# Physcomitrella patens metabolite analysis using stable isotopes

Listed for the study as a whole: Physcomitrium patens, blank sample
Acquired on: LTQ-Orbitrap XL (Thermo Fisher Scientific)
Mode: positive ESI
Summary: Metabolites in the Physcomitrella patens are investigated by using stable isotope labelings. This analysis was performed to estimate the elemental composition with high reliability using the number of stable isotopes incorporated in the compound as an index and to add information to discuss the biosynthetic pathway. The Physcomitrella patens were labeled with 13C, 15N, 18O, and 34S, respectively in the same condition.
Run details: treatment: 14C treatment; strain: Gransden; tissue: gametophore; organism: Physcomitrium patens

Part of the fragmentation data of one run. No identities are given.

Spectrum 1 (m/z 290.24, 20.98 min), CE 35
#         m/z       Int.
1         87.08     283
2         132.09    285
3         133.16    319
4         184.17    539
5         185.20    360
6         201.17    332
7         202.12    874
8         203.19    1000
9         243.24    254
10        244.26    617

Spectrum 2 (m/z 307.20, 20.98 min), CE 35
#         m/z       Int.
1         120.05    1000
2         143.16    108
3         146.15    715
4         164.12    138
5         166.10    607
6         192.16    626
7         202.11    171
8         220.11    829
9         248.13    141
10        261.23    238

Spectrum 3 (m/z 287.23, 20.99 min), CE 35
#         m/z       Int.
1         86.10     363
2         130.03    231
3         132.14    303
4         182.22    356
5         183.25    224
6         200.13    1000
7         201.22    422
8         228.23    96
9         241.24    320
10        242.29    231

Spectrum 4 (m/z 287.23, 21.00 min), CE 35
#         m/z       Int.
1         86.02     213
2         87.13     102
3         130.09    160
4         132.16    312
5         133.12    119
6         182.19    239
7         183.19    428
8         200.10    375
9         201.25    1000
10        242.25    466

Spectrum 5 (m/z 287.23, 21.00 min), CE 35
#         m/z       Int.
1         86.03     219
2         87.04     245
3         131.06    183
4         132.09    313
5         133.06    288
6         183.17    468
7         184.14    528
8         201.24    1000
9         202.26    910
10        243.35    662

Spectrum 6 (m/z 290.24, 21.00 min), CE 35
#         m/z       Int.
1         87.05     206
2         132.03    360
3         133.05    245
4         184.12    534
5         185.25    449
6         201.01    378
7         202.15    1000
8         203.23    761
9         243.42    325
10        244.23    465

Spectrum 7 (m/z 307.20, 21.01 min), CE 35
#         m/z       Int.
1         120.06    1000
2         145.06    129
3         146.13    650
4         166.12    684
5         192.06    796
6         202.19    167
7         220.06    828
8         248.16    127
9         261.10    251
10        289.08    158

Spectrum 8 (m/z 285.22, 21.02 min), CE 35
#         m/z       Int.
1         86.12     270
2         130.00    251
3         132.17    326
4         182.15    506
5         183.22    208
6         200.14    1000
7         201.17    418
8         228.21    102
9         241.23    275
10        242.29    172

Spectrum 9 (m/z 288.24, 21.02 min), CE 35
#         m/z       Int.
1         86.03     198
2         87.02     139
3         130.02    172
4         132.09    255
5         133.13    125
6         182.19    273
7         183.26    374
8         200.11    462
9         201.22    1000
10        242.26    519

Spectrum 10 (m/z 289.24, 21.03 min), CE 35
#         m/z       Int.
1         86.17     250
2         132.06    373
3         133.09    322
4         183.16    494
5         184.16    492
6         200.18    250
7         201.13    1000
8         202.16    937
9         242.21    225
10        243.31    613

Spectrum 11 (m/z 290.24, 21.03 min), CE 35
#         m/z       Int.
1         132.20    365
2         133.07    294
3         184.29    644
4         185.16    627
5         186.20    341
6         201.30    389
7         202.21    971
8         203.14    1000
9         244.25    673
10        272.18    316

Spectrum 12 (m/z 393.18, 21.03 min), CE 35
#         m/z       Int.
1         146.07    592
2         174.11    1000
3         175.15    276
4         192.15    181
5         202.09    197
6         219.89    138
7         364.31    224
8         374.30    208
9         375.10    452
10        383.98    182

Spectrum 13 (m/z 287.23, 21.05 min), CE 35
#         m/z       Int.
1         86.10     342
2         130.08    246
3         132.12    340
4         182.17    460
5         183.17    166
6         200.14    1000
7         201.25    394
8         241.24    286
9         242.28    200
10        269.09    122

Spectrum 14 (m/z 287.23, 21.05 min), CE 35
#         m/z       Int.
1         86.05     198
2         130.03    147
3         132.18    281
4         133.14    148
5         182.10    202
6         183.22    366
7         200.14    410
8         201.20    1000
9         229.18    129
10        242.15    431

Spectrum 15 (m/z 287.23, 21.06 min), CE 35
#         m/z       Int.
1         132.07    272
2         133.14    258
3         183.12    369
4         184.27    531
5         185.08    434
6         200.24    197
7         201.17    640
8         202.16    1000
9         243.25    544
10        271.18    190

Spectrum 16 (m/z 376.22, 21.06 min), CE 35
#         m/z       Int.
1         130.00    175
2         157.09    294
3         158.08    205
4         175.08    1000
5         203.06    386
6         221.07    546
7         289.25    104
8         317.21    187
9         358.15    104
10        366.88    93

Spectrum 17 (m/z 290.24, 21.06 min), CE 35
#         m/z       Int.
1         87.15     266
2         132.05    344
3         184.19    504
4         185.12    1000
5         186.04    921
6         201.30    431
7         202.17    989
8         203.19    867
9         244.34    661
10        272.15    418

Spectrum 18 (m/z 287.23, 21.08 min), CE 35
#         m/z       Int.
1         86.11     363
2         130.07    277
3         132.12    491
4         182.15    523
5         183.09    240
6         200.18    1000
7         201.24    395
8         228.12    108
9         241.24    342
10        242.23    208

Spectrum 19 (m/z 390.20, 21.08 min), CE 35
#         m/z       Int.
1         146.13    599
2         173.19    171
3         174.06    1000
4         192.11    186
5         202.04    258
6         212.08    170
7         220.02    139
8         237.05    163
9         346.26    192
10        364.23    260

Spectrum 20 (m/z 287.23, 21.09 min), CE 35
#         m/z       Int.
1         86.01     252
2         130.06    215
3         132.08    268
4         182.04    243
5         183.17    587
6         200.07    531
7         201.11    1000
8         229.30    128
9         242.23    378
10        270.22    122

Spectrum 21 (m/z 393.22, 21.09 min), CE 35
#         m/z       Int.
1         146.04    603
2         147.07    232
3         173.33    191
4         174.15    1000
5         175.03    311
6         192.09    199
7         202.04    236
8         237.05    131
9         364.21    157
10        365.29    194

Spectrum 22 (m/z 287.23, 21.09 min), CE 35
#         m/z       Int.
1         86.07     179
2         87.10     156
3         132.10    271
4         183.22    312
5         184.15    328
6         185.05    1000
7         201.15    617
8         202.19    711
9         243.35    377
10        271.11    225

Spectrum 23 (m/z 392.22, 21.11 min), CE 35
#         m/z       Int.
1         146.06    514
2         173.96    1000
3         175.14    213
4         192.14    195
5         202.11    166
6         212.14    110
7         237.07    189
8         346.29    111
9         364.17    202
10        365.24    113

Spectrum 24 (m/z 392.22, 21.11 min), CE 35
#         m/z       Int.
1         146.06    518
2         147.06    154
3         173.19    144
4         174.04    1000
5         175.12    331
6         192.06    205
7         202.05    189
8         212.05    149
9         364.30    185
10        365.29    168

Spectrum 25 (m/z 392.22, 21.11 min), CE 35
#         m/z       Int.
1         146.02    511
2         147.08    520
3         174.15    861
4         175.07    1000
5         176.12    346
6         192.03    225
7         193.17    241
8         203.12    230
9         365.28    346
10        366.31    263

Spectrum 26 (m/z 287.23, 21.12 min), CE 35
#         m/z       Int.
1         86.16     216
2         130.12    196
3         132.11    331
4         182.11    433
5         200.16    1000
6         228.20    137
7         241.24    303
8         269.10    65

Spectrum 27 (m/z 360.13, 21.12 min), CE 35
#         m/z       Int.
1         145.01    71
2         231.18    130
3         248.95    1000
4         266.04    402

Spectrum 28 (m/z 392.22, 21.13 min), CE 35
#         m/z       Int.
1         146.07    524
2         147.15    129
3         173.33    183
4         174.08    1000
5         175.02    261
6         192.09    235
7         202.08    218
8         220.02    151
9         237.11    138
10        364.26    220

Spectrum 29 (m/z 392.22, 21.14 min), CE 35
#         m/z       Int.
1         146.09    597
2         147.11    166
3         173.09    119
4         174.11    1000
5         175.11    314
6         192.17    196
7         201.99    225
8         212.14    158
9         364.32    191
10        365.32    187

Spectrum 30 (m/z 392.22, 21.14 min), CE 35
#         m/z       Int.
1         146.06    570
2         147.10    529
3         174.13    1000
4         175.07    1000
5         176.13    305
6         192.18    272
7         193.08    231
8         203.09    296
9         365.30    367
10        366.41    224

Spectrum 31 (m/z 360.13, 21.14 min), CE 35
#         m/z       Int.
1         127.08    40
2         144.95    92
3         231.00    193
4         248.42    200
5         249.04    1000
6         266.10    554
7         288.99    36

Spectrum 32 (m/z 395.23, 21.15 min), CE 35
#         m/z       Int.
1         146.01    308
2         147.09    540
3         148.11    363
4         174.08    631
5         175.08    1000
6         176.07    797
7         193.15    246
8         366.15    403
9         367.18    245
10        377.19    281

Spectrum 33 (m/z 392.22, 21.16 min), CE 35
#         m/z       Int.
1         146.09    558
2         173.31    163
3         174.08    1000
4         175.16    239
5         192.04    211
6         202.05    237
7         212.17    157
8         259.21    157
9         346.20    124
10        364.32    180

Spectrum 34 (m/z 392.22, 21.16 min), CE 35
#         m/z       Int.
1         146.05    597
2         147.15    187
3         174.11    1000
4         175.06    349
5         192.15    177
6         202.14    192
7         212.06    161
8         259.12    223
9         364.27    180
10        365.27    196

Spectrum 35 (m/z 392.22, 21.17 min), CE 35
#         m/z       Int.
1         146.07    552
2         147.12    514
3         174.08    902
4         175.07    1000
5         176.13    246
6         192.08    215
7         203.17    207
8         259.15    228
9         260.23    353
10        365.30    398

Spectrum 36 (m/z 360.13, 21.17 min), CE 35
#         m/z       Int.
1         145.03    78
2         231.09    173
3         248.33    149
4         248.98    1000
5         266.00    512

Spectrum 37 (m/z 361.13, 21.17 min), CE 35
#         m/z       Int.
1         144.98    37
2         145.99    58
3         231.34    46
4         232.06    148
5         249.23    366
6         250.03    1000
7         266.19    92
8         267.11    477
9         289.95    34
10        343.21    33

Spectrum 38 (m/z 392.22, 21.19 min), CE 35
#         m/z       Int.
1         146.05    575
2         173.99    1000
3         174.99    200
4         192.10    205
5         202.13    237
6         212.11    133
7         237.12    165
8         259.20    392
9         346.25    125
10        364.31    218

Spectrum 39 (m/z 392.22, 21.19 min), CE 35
#         m/z       Int.
1         146.03    579
2         147.07    170
3         174.11    1000
4         175.15    304
5         192.09    205
6         259.11    633
7         260.14    159
8         364.25    153
9         365.27    163
10        375.16    219

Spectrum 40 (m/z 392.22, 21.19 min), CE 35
#         m/z       Int.
1         146.07    402
2         147.12    368
3         173.48    197
4         174.12    636
5         175.05    644
6         176.07    196
7         259.07    473
8         260.12    1000
9         365.18    228
10        376.24    446

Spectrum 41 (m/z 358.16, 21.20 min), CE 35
#         m/z       Int.
1         144.99    79
2         231.04    164
3         248.92    1000
4         266.01    428

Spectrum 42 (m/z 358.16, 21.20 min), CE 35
#         m/z       Int.
1         145.00    42
2         145.95    50
3         231.26    53
4         232.10    151
5         249.04    281
6         250.02    1000
7         266.20    98
8         267.05    450
9         343.01    45

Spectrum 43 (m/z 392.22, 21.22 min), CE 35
#         m/z       Int.
1         146.04    474
2         174.17    1000
3         175.13    208
4         202.04    179
5         219.90    196
6         259.12    939
7         364.22    188
8         373.13    184
9         374.21    205
10        375.19    264

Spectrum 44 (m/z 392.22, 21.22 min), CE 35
#         m/z       Int.
1         146.08    371
2         147.10    115
3         174.12    686
4         175.15    225
5         192.07    142
6         202.15    143
7         259.18    1000
8         260.09    213
9         365.22    127
10        375.19    350

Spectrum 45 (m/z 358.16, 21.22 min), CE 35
#         m/z       Int.
1         127.06    31
2         144.95    73
3         231.00    172
4         248.89    1000
5         265.99    420
6         342.10    42

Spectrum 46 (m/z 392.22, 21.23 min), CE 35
#         m/z       Int.
1         146.09    238
2         147.09    235
3         174.09    386
4         175.07    465
5         259.17    1000
6         260.14    992
7         268.13    155
8         375.15    192
9         376.17    527
10        384.90    264

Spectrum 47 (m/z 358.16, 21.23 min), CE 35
#         m/z       Int.
1         145.00    44
2         145.98    50
3         231.17    38
4         232.01    161
5         249.21    244
6         250.07    1000
7         266.24    75
8         267.05    448
9         343.13    68
10        351.80    35

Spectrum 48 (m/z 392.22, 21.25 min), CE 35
#         m/z       Int.
1         146.02    336
2         149.03    147
3         173.95    647
4         175.13    146
5         202.05    143
6         217.23    167
7         259.12    1000
8         373.16    190
9         374.13    201
10        375.15    341

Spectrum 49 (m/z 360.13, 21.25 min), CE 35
#         m/z       Int.
1         127.07    38
2         145.08    71
3         230.95    213
4         248.88    1000
5         266.05    422
6         342.14    68

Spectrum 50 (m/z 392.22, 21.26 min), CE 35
#         m/z       Int.
1         146.03    321
2         173.44    150
3         174.13    540
4         175.06    144
5         217.08    185
6         259.15    1000
7         260.11    165
8         267.08    227
9         364.25    137
10        375.09    447

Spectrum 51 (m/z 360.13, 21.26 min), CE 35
#         m/z       Int.
1         145.98    55
2         231.22    67
3         231.97    224
4         249.20    294
5         250.06    1000
6         266.26    91
7         267.02    412
8         342.26    52
9         343.19    121
10        351.83    64

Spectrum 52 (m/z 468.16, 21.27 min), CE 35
#         m/z       Int.
1         363.19    88
2         380.29    134
3         381.27    415
4         383.36    32
5         406.35    31
6         407.30    98
7         424.19    258
8         425.24    1000
9         451.21    47

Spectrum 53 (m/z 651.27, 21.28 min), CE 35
#         m/z       Int.
1         468.24    69
2         496.21    44
3         615.22    429
4         616.21    261
5         632.58    103
6         633.27    1000
7         634.22    564

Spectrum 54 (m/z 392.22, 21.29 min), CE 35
#         m/z       Int.
1         146.14    618
2         173.18    174
3         174.07    1000
4         192.08    172
5         202.18    208
6         259.09    785
7         364.30    317
8         374.27    463
9         375.23    224
10        382.83    196

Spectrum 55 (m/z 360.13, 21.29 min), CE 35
#         m/z       Int.
1         126.92    68
2         144.93    79
3         229.12    58
4         230.91    321
5         248.38    210
6         249.11    1000
7         266.00    408
8         341.40    44
9         342.25    164
10        351.39    45

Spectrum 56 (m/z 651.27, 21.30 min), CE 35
#         m/z       Int.
1         468.21    32
2         469.37    60
3         497.20    34
4         615.39    105
5         616.24    532
6         633.39    280
7         634.25    1000

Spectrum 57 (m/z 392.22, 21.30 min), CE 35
#         m/z       Int.
1         146.03    329
2         173.40    117
3         174.09    526
4         175.12    152
5         217.18    225
6         259.17    1000
7         260.18    170
8         267.13    221
9         364.28    119
10        375.20    429

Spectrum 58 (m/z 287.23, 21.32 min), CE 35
#         m/z       Int.
1         86.05     619
2         130.06    456
3         132.10    997
4         133.20    421
5         182.17    492
6         183.16    562
7         200.07    860
8         201.08    1000
9         229.21    262
10        242.29    506

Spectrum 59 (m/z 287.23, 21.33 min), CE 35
#         m/z       Int.
1         86.14     452
2         87.15     498
3         132.11    718
4         133.06    775
5         134.12    438
6         184.14    743
7         201.18    883
8         202.16    1000
9         230.16    479
10        243.37    944

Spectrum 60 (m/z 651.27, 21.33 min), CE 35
#         m/z       Int.
1         468.24    82
2         496.15    38
3         615.17    483
4         623.26    47
5         633.21    1000

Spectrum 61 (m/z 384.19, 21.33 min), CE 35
#         m/z       Int.
1         293.05    90
2         310.82    1000
3         366.25    49
4         375.45    31

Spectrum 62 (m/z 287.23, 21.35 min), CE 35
#         m/z       Int.
1         86.08     760
2         130.07    374
3         132.07    1000
4         133.13    173
5         182.16    537
6         183.22    256
7         200.10    874
8         201.16    431
9         228.14    210
10        241.22    321

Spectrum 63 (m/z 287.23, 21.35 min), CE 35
#         m/z       Int.
1         86.04     673
2         87.16     288
3         130.01    411
4         132.13    663
5         133.12    497
6         182.13    429
7         183.24    596
8         200.07    641
9         201.08    1000
10        242.35    450

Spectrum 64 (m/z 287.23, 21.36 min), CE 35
#         m/z       Int.
1         86.02     497
2         87.10     495
3         132.08    747
4         133.09    819
5         134.14    349
6         183.22    440
7         184.16    479
8         201.16    1000
9         202.20    776
10        243.19    466

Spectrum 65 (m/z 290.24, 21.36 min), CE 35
#         m/z       Int.
1         86.11     418
2         87.16     515
3         132.08    649
4         133.14    689
5         134.18    589
6         184.15    644
7         185.26    535
8         202.17    1000
9         203.08    879
10        244.37    571

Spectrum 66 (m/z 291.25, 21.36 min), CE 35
#         m/z       Int.
1         88.06     449
2         132.12    588
3         133.07    753
4         134.05    661
5         135.08    439
6         185.19    522
7         186.25    540
8         203.10    1000
9         204.25    867
10        245.44    509

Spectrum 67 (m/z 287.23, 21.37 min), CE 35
#         m/z       Int.
1         86.13     836
2         130.01    409
3         132.09    1000
4         133.14    234
5         182.12    474
6         183.20    199
7         200.11    940
8         201.19    466
9         228.12    199
10        241.33    256

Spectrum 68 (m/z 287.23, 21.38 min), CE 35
#         m/z       Int.
1         86.05     511
2         87.09     264
3         130.06    249
4         132.13    678
5         133.18    479
6         183.28    545
7         200.07    368
8         201.18    1000
9         229.21    306
10        242.15    473

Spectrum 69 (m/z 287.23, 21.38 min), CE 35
#         m/z       Int.
1         86.08     479
2         87.12     391
3         132.14    678
4         133.13    776
5         134.11    341
6         183.19    430
7         184.22    662
8         201.25    1000
9         202.24    801
10        243.34    487

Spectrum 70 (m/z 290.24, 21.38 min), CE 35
#         m/z       Int.
1         87.14     604
2         132.13    758
3         133.06    579
4         134.10    503
5         184.26    521
6         202.12    792
7         203.19    1000
8         230.19    422
9         231.20    422
10        244.24    755

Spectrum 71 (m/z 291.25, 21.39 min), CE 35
#         m/z       Int.
1         88.14     518
2         132.17    574
3         133.16    915
4         134.10    503
5         135.18    483
6         185.23    609
7         186.25    731
8         203.11    1000
9         204.18    868
10        245.31    560

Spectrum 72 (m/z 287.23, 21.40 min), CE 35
#         m/z       Int.
1         86.05     647
2         130.16    409
3         131.96    1000
4         133.19    264
5         182.14    515
6         183.20    250
7         200.10    886
8         201.22    403
9         241.26    244
10        242.33    262

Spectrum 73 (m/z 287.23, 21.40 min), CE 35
#         m/z       Int.
1         86.02     481
2         87.17     317
3         132.13    830
4         133.10    656
5         182.14    359
6         183.22    582
7         200.22    596
8         201.18    1000
9         229.31    363
10        242.28    605

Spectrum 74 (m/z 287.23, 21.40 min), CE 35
#         m/z       Int.
1         86.07     466
2         87.06     385
3         132.10    582
4         133.10    591
5         183.15    426
6         184.23    552
7         201.14    705
8         202.20    1000
9         230.24    368
10        243.29    453

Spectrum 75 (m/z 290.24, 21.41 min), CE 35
#         m/z       Int.
1         131.22    396
2         132.09    632
3         133.17    646
4         134.14    655
5         184.15    619
6         185.26    604
7         202.08    1000
8         203.10    948
9         231.16    429
10        244.34    608

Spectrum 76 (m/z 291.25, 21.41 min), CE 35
#         m/z       Int.
1         88.11     309
2         133.04    604
3         134.20    590
4         185.14    555
5         186.22    346
6         202.23    295
7         203.31    1000
8         204.31    666
9         232.14    347
10        245.39    660

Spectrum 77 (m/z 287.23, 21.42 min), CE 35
#         m/z       Int.
1         86.05     801
2         130.07    420
3         132.10    1000
4         133.14    217
5         182.14    579
6         183.18    255
7         200.06    890
8         201.16    428
9         228.11    228
10        241.20    350

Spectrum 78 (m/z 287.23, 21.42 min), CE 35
#         m/z       Int.
1         86.03     489
2         87.06     256
3         132.08    676
4         133.16    468
5         182.13    261
6         183.24    549
7         200.05    441
8         201.11    1000
9         229.29    319
10        242.23    344

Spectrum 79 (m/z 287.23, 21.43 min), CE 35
#         m/z       Int.
1         86.11     347
2         87.13     423
3         130.08    263
4         132.13    542
5         133.14    710
6         183.07    389
7         184.20    778
8         201.24    657
9         202.05    1000
10        243.31    361

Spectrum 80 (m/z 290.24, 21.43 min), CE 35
#         m/z       Int.
1         87.05     584
2         130.99    493
3         132.18    654
4         133.24    687
5         134.15    832
6         184.24    730
7         185.27    650
8         202.18    933
9         203.10    1000
10        244.28    689

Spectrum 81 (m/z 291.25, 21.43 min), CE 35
#         m/z       Int.
1         87.04     554
2         132.02    544
3         133.09    725
4         134.12    649
5         185.25    587
6         186.23    595
7         203.15    1000
8         204.14    819
9         232.25    540
10        245.37    593

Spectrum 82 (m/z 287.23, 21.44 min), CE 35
#         m/z       Int.
1         86.07     649
2         130.04    327
3         132.08    1000
4         133.18    181
5         182.17    610
6         183.22    224
7         200.15    884
8         201.21    338
9         228.18    223
10        241.27    311

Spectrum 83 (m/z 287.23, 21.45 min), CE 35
#         m/z       Int.
1         86.04     740
2         87.16     353
3         130.08    452
4         132.14    947
5         133.20    558
6         182.25    537
7         183.28    560
8         200.09    780
9         201.13    1000
10        242.36    521

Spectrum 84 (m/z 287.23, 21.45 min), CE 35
#         m/z       Int.
1         86.03     491
2         87.09     477
3         131.05    335
4         132.11    836
5         133.15    794
6         183.20    512
7         184.19    485
8         201.11    1000
9         202.20    789
10        243.25    496

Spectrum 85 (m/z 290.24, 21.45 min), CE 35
#         m/z       Int.
1         86.04     449
2         87.03     520
3         132.08    739
4         133.06    852
5         134.17    630
6         184.13    424
7         185.25    509
8         202.18    1000
9         203.15    996
10        244.23    599

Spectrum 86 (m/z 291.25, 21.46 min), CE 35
#         m/z       Int.
1         88.08     423
2         132.08    573
3         133.09    802
4         134.15    709
5         185.21    552
6         186.18    404
7         202.17    390
8         203.20    1000
9         204.21    620
10        245.42    505

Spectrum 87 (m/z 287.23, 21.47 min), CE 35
#         m/z       Int.
1         86.10     647
2         130.06    351
3         132.06    1000
4         133.16    229
5         182.14    561
6         183.11    229
7         200.08    921
8         201.14    400
9         241.26    361
10        242.28    204

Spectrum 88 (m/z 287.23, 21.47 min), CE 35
#         m/z       Int.
1         86.10     566
2         87.09     324
3         130.14    360
4         131.08    261
5         132.04    743
6         133.18    488
7         183.14    608
8         200.19    662
9         201.19    1000
10        242.35    510

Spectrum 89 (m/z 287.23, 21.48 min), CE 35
#         m/z       Int.
1         86.12     409
2         87.05     553
3         132.10    573
4         133.12    760
5         183.21    417
6         184.23    669
7         201.22    749
8         202.17    1000
9         230.24    393
10        243.36    616

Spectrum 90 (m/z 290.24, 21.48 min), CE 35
#         m/z       Int.
1         87.11     468
2         132.18    612
3         133.10    527
4         134.14    425
5         184.16    386
6         185.07    552
7         201.24    290
8         202.22    788
9         203.20    1000
10        244.37    507

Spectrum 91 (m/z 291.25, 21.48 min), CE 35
#         m/z       Int.
1         88.11     595
2         132.17    655
3         133.06    854
4         134.10    917
5         135.15    492
6         185.13    549
7         202.34    515
8         203.14    1000
9         204.18    913
10        245.32    770

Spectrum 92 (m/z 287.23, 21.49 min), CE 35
#         m/z       Int.
1         86.05     741
2         130.01    460
3         132.14    1000
4         133.17    225
5         182.13    711
6         183.27    289
7         200.05    964
8         201.08    409
9         228.16    295
10        241.28    359

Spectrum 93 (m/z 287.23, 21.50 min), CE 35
#         m/z       Int.
1         86.07     614
2         130.10    417
3         132.06    971
4         133.08    684
5         182.10    481
6         183.16    667
7         200.08    833
8         201.10    1000
9         229.30    371
10        242.22    578

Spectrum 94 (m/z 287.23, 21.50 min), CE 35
#         m/z       Int.
1         86.05     624
2         87.15     638
3         132.06    996
4         133.18    946
5         183.18    684
6         184.21    807
7         201.17    1000
8         202.20    948
9         230.28    530
10        243.39    899

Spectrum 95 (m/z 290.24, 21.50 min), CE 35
#         m/z       Int.
1         87.12     633
2         132.20    594
3         133.15    614
4         134.06    672
5         184.17    552
6         185.04    624
7         202.20    924
8         203.16    1000
9         231.18    354
10        244.27    626

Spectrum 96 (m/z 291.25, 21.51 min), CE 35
#         m/z       Int.
1         88.08     686
2         132.20    670
3         133.08    618
4         134.15    893
5         185.15    483
6         186.20    470
7         203.24    998
8         204.26    1000
9         231.22    533
10        245.25    688

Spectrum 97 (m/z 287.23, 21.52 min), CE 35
#         m/z       Int.
1         86.07     625
2         130.09    390
3         132.11    1000
4         133.20    181
5         182.11    600
6         183.19    231
7         200.10    866
8         201.04    381
9         228.14    159
10        241.24    351

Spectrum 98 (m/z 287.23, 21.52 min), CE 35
#         m/z       Int.
1         86.06     506
2         130.07    315
3         132.07    897
4         133.17    525
5         182.08    303
6         183.25    545
7         200.10    618
8         201.08    1000
9         229.28    280
10        242.29    422

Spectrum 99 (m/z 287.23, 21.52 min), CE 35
#         m/z       Int.
1         86.06     362
2         87.13     475
3         132.09    709
4         133.04    842
5         183.16    356
6         184.22    511
7         201.16    729
8         202.19    1000
9         230.21    440
10        243.32    524

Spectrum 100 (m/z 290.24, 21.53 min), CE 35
#         m/z       Int.
1         87.16     746
2         88.12     435
3         132.02    601
4         133.14    1000
5         134.12    523
6         184.17    418
7         185.19    653
8         202.14    859
9         203.22    905
10        244.27    630
